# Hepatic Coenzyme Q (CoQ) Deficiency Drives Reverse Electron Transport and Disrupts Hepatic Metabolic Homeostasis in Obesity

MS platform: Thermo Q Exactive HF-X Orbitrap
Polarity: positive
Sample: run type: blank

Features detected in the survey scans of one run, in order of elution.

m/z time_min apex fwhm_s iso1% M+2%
114.114 10.65 1.2e4 15 - -
222.055 10.65 8.3e3 18 - -
199.170 10.67 1.2e4 89 - -
325.143 10.67 1.1e4 19 - -
266.173 10.70 1.8e4 116 - -
380.901 10.70 1.0e4 33 - -
144.950 10.73 2.2e4 51 - -
195.073 10.73 1.9e4 105 - -
114.069 10.73 1.2e4 64 - -
344.152 10.73 9.6e3 19 - -
130.106 10.73 9.6e3 23 - -
226.108 10.73 7.6e3 9 - -
95.061 10.75 1.3e4 20 - -
183.025 10.75 1.0e4 31 - -
209.139 10.75 8.1e3 17 - -
432.900 10.77 1.1e4 47 - -
520.333 10.79 1.3e4 95 - -
114.114 10.79 9.2e3 5 - -
324.148 10.82 1.6e4 126 - -
388.342 10.82 1.1e4 37 - -
242.106 10.82 8.5e3 13 - -
316.189 10.84 3.3e4 217 - -
229.236 10.84 1.3e4 56 - -
265.887 10.84 1.2e4 28 - -
101.060 10.84 1.1e4 44 - -
353.266 10.84 1.1e4 7 - -
151.087 10.84 1.1e4 32 - -
449.338 10.84 1.1e4 7 - -
328.121 10.84 1.0e4 10 - -
153.139 10.84 8.9e3 6 - -
233.202 10.87 1.3e4 154 - -
114.114 10.89 1.2e4 9 - -
424.864 10.89 1.1e4 50 - -
282.048 10.89 8.4e3 17 - -
167.155 10.91 1.4e4 30 - -
183.150 10.91 1.3e4 36 - -
99.979 10.91 1.3e4 127 - -
115.123 10.91 1.1e4 27 - -
158.097 10.91 1.1e4 21 - -
147.013 10.91 1.1e4 53 - -
156.077 10.91 1.1e4 20 - -
131.118 10.91 1.0e4 19 - -
172.146 10.91 1.0e4 17 - -
223.116 10.94 1.3e4 63 - -
290.884 10.96 1.3e4 61 - -
281.090 10.98 1.1e4 57 - -
284.207 10.98 9.4e3 14 - -
295.098 10.98 9.3e3 7 - -
211.095 10.98 9.1e3 23 - -
280.926 10.98 8.6e3 18 - -
425.215 10.98 8.1e3 11 - -
198.186 10.98 7.1e3 13 - -
193.132 11.01 1.5e4 223 - -
418.848 11.01 1.3e4 20 - -
196.154 11.01 9.5e3 11 - -
222.079 11.01 9.3e3 7 - -
336.129 11.03 1.6e4 209 - -
148.112 11.03 1.1e4 21 - -
75.056 11.03 9.1e3 11 - -
210.957 11.05 1.2e4 17 - -
181.982 11.05 1.1e4 16 - -
263.135 11.05 9.3e3 7 - -
222.149 11.05 9.2e3 20 - -
144.951 11.07 1.8e4 18 - -
195.074 11.07 1.4e4 16 - -
156.077 11.07 1.0e4 13 - -
245.045 11.07 9.2e3 16 - -
150.128 11.07 9.0e3 13 - -
212.165 11.07 8.0e3 13 - -
219.109 11.10 1.6e4 146 - -
175.083 11.10 1.1e4 42 - -
297.202 11.10 8.6e3 18 - -
225.196 11.10 8.5e3 14 - -
182.081 11.12 1.2e4 16 - -
302.206 11.15 2.3e4 79 - -
250.942 11.15 2.1e4 112 - -
326.844 11.15 1.9e4 99 - -
449.338 11.15 1.4e4 96 - -
368.841 11.15 1.4e4 35 - -
139.988 11.15 1.1e4 32 - -
486.865 11.15 1.1e4 11 - -
182.165 11.15 1.1e4 69 - -
97.065 11.15 9.6e3 13 - -
95.086 11.15 8.8e3 22 - -
300.126 11.17 3.9e4 543 - -
121.085 11.20 1.2e4 39 - -
226.180 11.20 1.1e4 31 - -
70.066 11.20 1.0e4 10 - -
206.118 11.22 2.2e4 111 - -
114.114 11.22 1.2e4 25 - -
152.107 11.22 9.3e3 10 - -
188.958 11.24 9.5e3 8 - -
188.092 11.24 8.9e3 8 - -
195.018 11.29 1.3e4 44 - -
200.201 11.29 1.1e4 45 - -
293.209 11.31 1.0e4 42 - -
486.865 11.31 1.0e4 10 - -
117.091 11.31 8.1e3 18 - -
242.054 11.33 3.6e4 389 - -
139.972 11.33 1.3e4 88 - -
125.071 11.33 1.3e4 113 - -
277.201 11.33 1.2e4 34 - -
131.118 11.33 1.0e4 20 - -
226.108 11.33 9.8e3 26 - -
101.060 11.36 1.1e4 35 - -
372.231 11.36 9.8e3 14 - -
345.002 11.38 1.6e4 167 - -
148.095 11.38 1.1e4 32 - -
382.301 11.38 1.0e4 11 - -
153.074 11.38 9.4e3 14 - -
267.885 11.41 1.1e4 11 - -
265.887 11.41 8.9e3 13 - -
343.004 11.43 2.0e4 168 - -
228.196 11.43 1.4e4 168 - -
424.865 11.43 9.1e3 20 - -
324.846 11.45 3.6e4 168 - -
195.173 11.45 1.9e4 82 - -
394.301 11.45 1.8e4 196 - -
264.955 11.45 1.4e4 161 - -
336.153 11.45 1.3e4 34 - -
225.196 11.45 1.2e4 11 - -
140.032 11.45 1.2e4 108 - -
114.114 11.45 1.2e4 29 - -
298.111 11.45 1.2e4 25 - -
143.118 11.45 1.1e4 13 - -
166.134 11.45 9.5e3 49 - -
206.166 11.45 9.2e3 14 - -
322.848 11.48 3.1e4 150 - -
167.155 11.48 1.7e4 250 - -
266.106 11.48 1.1e4 37 - -
156.077 11.50 1.1e4 17 - -
401.174 11.50 1.1e4 69 - -
229.034 11.50 1.1e4 23 - -
211.094 11.50 8.5e3 13 - -
222.055 11.52 9.0e3 31 - -
293.103 11.55 2.4e4 127 - -
152.949 11.55 1.8e4 174 - -
189.053 11.55 1.7e4 160 - -
180.063 11.55 1.7e4 15 - -
95.061 11.55 1.3e4 70 - -
457.161 11.55 1.1e4 69 - -
158.097 11.55 1.1e4 6 - -
146.948 11.55 1.0e4 86 - -
210.957 11.55 9.6e3 16 - -
181.982 11.55 8.5e3 20 - -
227.036 11.57 2.2e4 188 - -
252.940 11.57 2.0e4 100 - -
280.926 11.57 1.2e4 20 - -
186.186 11.57 1.2e4 59 - -
195.100 11.57 1.1e4 39 - -
194.103 11.57 1.1e4 39 - -
115.123 11.57 1.0e4 24 - -
297.202 11.57 1.0e4 8 - -
272.186 11.57 8.6e3 13 - -
72.045 11.59 1.1e4 24 - -
477.311 11.59 1.1e4 8 - -
224.128 11.59 9.4e3 10 - -
295.098 11.59 8.7e3 14 - -
138.092 11.61 1.5e4 410 - -
302.103 11.61 1.3e4 18 - -
274.894 11.61 1.2e4 53 - -
172.989 11.61 1.2e4 38 - -
226.180 11.61 1.2e4 35 - -
273.167 11.61 1.2e4 43 - -
184.046 11.61 9.0e3 22 - -
145.097 11.61 8.9e3 18 - -
198.160 11.61 8.7e3 11 - -
199.009 11.64 1.2e4 35 - -
131.118 11.64 1.2e4 34 - -
425.287 11.64 1.1e4 68 - -
432.900 11.64 9.3e3 17 - -
284.868 11.64 8.9e3 17 - -
243.183 11.66 1.7e4 12 - -
317.115 11.66 1.6e4 75 - -
262.192 11.66 1.3e4 96 - -
388.342 11.66 1.3e4 53 - -
195.149 11.66 1.1e4 15 - -
97.065 11.66 1.0e4 42 - -
288.290 11.66 1.0e4 23 - -
182.165 11.66 9.8e3 15 - -
109.102 11.68 9.0e3 16 - -
108.081 11.68 8.6e3 15 - -
222.080 11.68 8.4e3 18 - -
316.082 11.71 1.3e4 48 - -
152.127 11.71 1.2e4 86 - -
183.150 11.71 1.2e4 38 - -
338.163 11.73 1.0e4 21 - -
120.012 11.73 9.6e3 27 - -
220.991 11.73 9.1e3 28 - -
94.066 11.75 1.5e4 327 - -
263.985 11.75 9.3e3 16 - -
240.005 11.75 7.9e3 8 - -
195.074 11.78 1.7e4 39 - -
286.072 11.78 9.6e3 14 - -
255.981 11.80 1.1e4 20 - -
109.077 11.80 8.9e3 11 - -
244.191 11.82 1.4e4 25 - -
321.952 11.82 9.6e3 20 - -
212.165 11.82 9.4e3 10 - -
242.973 11.84 1.6e4 205 - -
